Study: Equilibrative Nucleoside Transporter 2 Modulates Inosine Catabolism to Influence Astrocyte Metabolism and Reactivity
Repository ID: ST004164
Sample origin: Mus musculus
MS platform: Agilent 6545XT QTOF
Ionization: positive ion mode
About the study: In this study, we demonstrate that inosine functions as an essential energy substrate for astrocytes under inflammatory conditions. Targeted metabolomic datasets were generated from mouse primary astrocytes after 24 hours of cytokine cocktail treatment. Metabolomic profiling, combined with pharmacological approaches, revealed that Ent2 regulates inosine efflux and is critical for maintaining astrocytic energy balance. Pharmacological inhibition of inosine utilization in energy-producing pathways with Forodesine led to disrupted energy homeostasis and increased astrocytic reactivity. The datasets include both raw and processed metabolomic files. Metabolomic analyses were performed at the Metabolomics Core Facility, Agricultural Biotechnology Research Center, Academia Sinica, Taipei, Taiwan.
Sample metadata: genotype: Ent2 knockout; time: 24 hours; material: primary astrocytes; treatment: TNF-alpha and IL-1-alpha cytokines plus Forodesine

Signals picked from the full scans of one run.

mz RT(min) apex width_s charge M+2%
95.024 2.37 9.0e2 6 - -
167.107 2.37 8.5e2 21 - -
174.124 2.37 6.9e2 6 - -
102.001 2.37 6.5e2 5 - -
153.091 2.37 5.6e2 21 - -
83.050 2.37 5.0e2 20 - -
102.055 2.37 4.9e2 6 - -
129.066 2.37 4.6e2 3 - -
325.167 2.37 3.8e2 4 - -
126.055 2.37 3.2e2 4 - -
59.049 2.37 3.2e2 4 - -
276.179 2.37 3.1e2 9 - -
114.092 2.37 3.0e2 9 - -
95.049 2.37 2.7e2 5 - -
266.074 2.38 1.1e3 7 - -
128.016 2.38 9.5e2 5 - -
447.343 2.38 3.9e2 6 - -
102.091 2.38 3.5e2 7 - -
326.005 2.38 2.5e2 3 - -
386.084 2.39 1.3e3 7 - -
109.076 2.39 1.0e3 12 - -
159.059 2.39 9.3e2 4 - -
82.065 2.39 7.6e2 44 - -
356.137 2.39 4.6e2 2 - -
176.091 2.39 3.5e2 2 - -
81.913 2.39 3.1e2 2 - -
197.176 2.39 3.0e2 3 - -
90.055 2.39 1.4e3 4 - -
202.107 2.39 1.2e3 4 - -
98.975 2.39 1.1e3 23 - -
184.097 2.39 7.6e2 5 - -
223.021 2.39 7.0e2 5 - -
103.039 2.39 5.9e2 8 - -
87.044 2.39 5.4e2 15 - -
94.065 2.39 3.6e2 9 - -
176.066 2.39 3.4e2 8 - -
288.290 2.39 2.8e2 3 - -
324.091 2.39 2.7e2 2 - -
72.045 2.39 2.7e2 3 - -
83.060 2.40 1.5e3 45 - -
85.085 2.40 1.1e3 24 - -
155.071 2.40 5.0e2 9 - -
204.226 2.40 4.9e2 16 - -
348.128 2.40 4.4e2 2 - -
391.284 2.40 3.9e2 17 - -
104.071 2.41 1.4e3 9 - -
231.083 2.41 6.0e2 5 - -
163.096 2.41 4.3e2 2 - -
82.998 2.41 4.2e2 28 - -
271.194 2.41 3.6e2 9 - -
228.193 2.41 3.5e2 8 - -
134.082 2.42 1.4e3 4 - -
100.076 2.42 1.3e3 4 - -
187.108 2.42 3.8e2 5 - -
135.081 2.42 3.3e2 5 - -
225.132 2.43 6.2e2 44 - -
144.927 2.44 1.1e3 9 - -
335.106 2.45 1.5e3 3 - -
160.901 2.45 4.2e2 9 - -
69.070 2.46 4.1e2 14 - -
117.023 2.46 3.0e2 3 - -
195.122 2.47 3.0e2 4 - -
162.014 2.48 5.2e2 4 - -
85.050 2.48 4.0e2 5 - -
152.979 2.48 3.0e2 4 - -
262.201 2.49 1.0e3 3 - -
372.249 2.49 7.6e2 5 - -
90.111 2.49 3.1e2 4 - -
262.002 2.49 8.1e2 6 - -
94.041 2.49 5.0e2 7 - -
113.016 2.49 3.8e2 2 - -
182.001 2.49 2.9e2 2 - -
135.068 2.50 1.5e3 4 - -
181.005 2.50 8.1e2 3 - -
159.002 2.50 7.6e2 5 - -
153.010 2.50 7.1e2 5 - -
275.980 2.50 6.3e2 5 - -
497.022 2.50 3.7e2 3 - -
143.154 2.50 3.6e2 6 - -
342.123 2.51 1.1e3 3 - -
96.081 2.51 6.3e2 42 - -
281.988 2.51 5.2e2 11 - -
233.014 2.51 4.3e2 2 - -
157.169 2.51 3.9e2 24 - -
159.115 2.52 6.7e2 11 - -
101.017 2.52 6.5e2 3 - -
519.381 2.52 4.6e2 13 - -
196.143 2.52 4.4e2 18 - -
86.032 2.52 3.3e2 3 - -
112.095 2.52 2.6e2 5 - -
159.065 2.53 1.4e3 9 - -
204.045 2.53 7.3e2 4 - -
150.057 2.53 3.8e2 11 - -
297.962 2.53 3.5e2 5 - -
198.087 2.54 1.2e3 3 - -
130.142 2.54 7.4e2 18 - -
78.005 2.54 5.7e2 10 - -
185.015 2.54 4.9e2 7 - -
300.101 2.55 1.4e3 3 - -
114.092 2.55 6.8e2 4 - -
